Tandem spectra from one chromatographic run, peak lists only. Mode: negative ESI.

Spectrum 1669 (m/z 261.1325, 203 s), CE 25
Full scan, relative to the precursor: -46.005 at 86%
187.0957;100 261.1333;49 125.0952;40 214.9238;15 126.9031;8 176.8981;5 90.9319;4 146.9212;4 168.0344;4 138.0526;4

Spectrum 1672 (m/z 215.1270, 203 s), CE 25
215.0079;100 215.0572;1 215.1260;1 214.9592;1 215.0468;1

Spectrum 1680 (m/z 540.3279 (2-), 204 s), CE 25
480.3059;100 255.2320;49 228.7085;26 301.5456;23 426.1994;21 368.2154;18 98.2647;16 359.7001;16 141.2910;15 224.0672;15
120.4620;14

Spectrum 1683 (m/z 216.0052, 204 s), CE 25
144.0073;100

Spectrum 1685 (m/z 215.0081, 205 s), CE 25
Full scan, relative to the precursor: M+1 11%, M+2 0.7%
215.0079;100 214.9589;1 215.0574;1 215.1259;1 215.0468;1

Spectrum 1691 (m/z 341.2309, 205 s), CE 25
298.2450;100 232.4345;62 78.0360;47 200.3045;43 82.4957;42 84.1761;42

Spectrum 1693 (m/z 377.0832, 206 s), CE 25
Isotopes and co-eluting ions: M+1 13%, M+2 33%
377.0812;100 240.9273;97 104.9521;67 100.0689;58 122.0904;53 221.0637;52 174.9537;51

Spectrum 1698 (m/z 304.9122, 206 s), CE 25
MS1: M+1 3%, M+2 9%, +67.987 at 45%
174.9542;100 146.9593;16 158.9770;3 304.9134;3

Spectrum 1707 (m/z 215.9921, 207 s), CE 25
215.9913;100 144.0072;2

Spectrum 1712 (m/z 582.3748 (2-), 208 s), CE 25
522.3516;100 297.2790;54 230.3882;17 110.9448;17 164.4571;16 941.0701;13 98.2755;13 877.7631;13 105.6167;12 178.0917;11
180.4028;11 414.9846;11 372.4098;11

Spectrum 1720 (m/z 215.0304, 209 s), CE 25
215.0079;100 214.9585;1 215.0467;1 215.1258;1 215.0560;1

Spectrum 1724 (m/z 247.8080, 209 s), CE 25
247.8078;100 75.0764;3 229.2459;2 236.7370;2

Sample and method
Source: Mus musculus
Acquired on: Thermo Q Exactive Plus Orbitrap
Sample: treatment: normal diet; material: liver; method: negative mode, reversed phase C18; time: 16 weeks; genotype: wild type; chromatography: Reversed phase; ACQUITY UPLC CSH C18 (100 x 2.1mm,1.7um)
Study: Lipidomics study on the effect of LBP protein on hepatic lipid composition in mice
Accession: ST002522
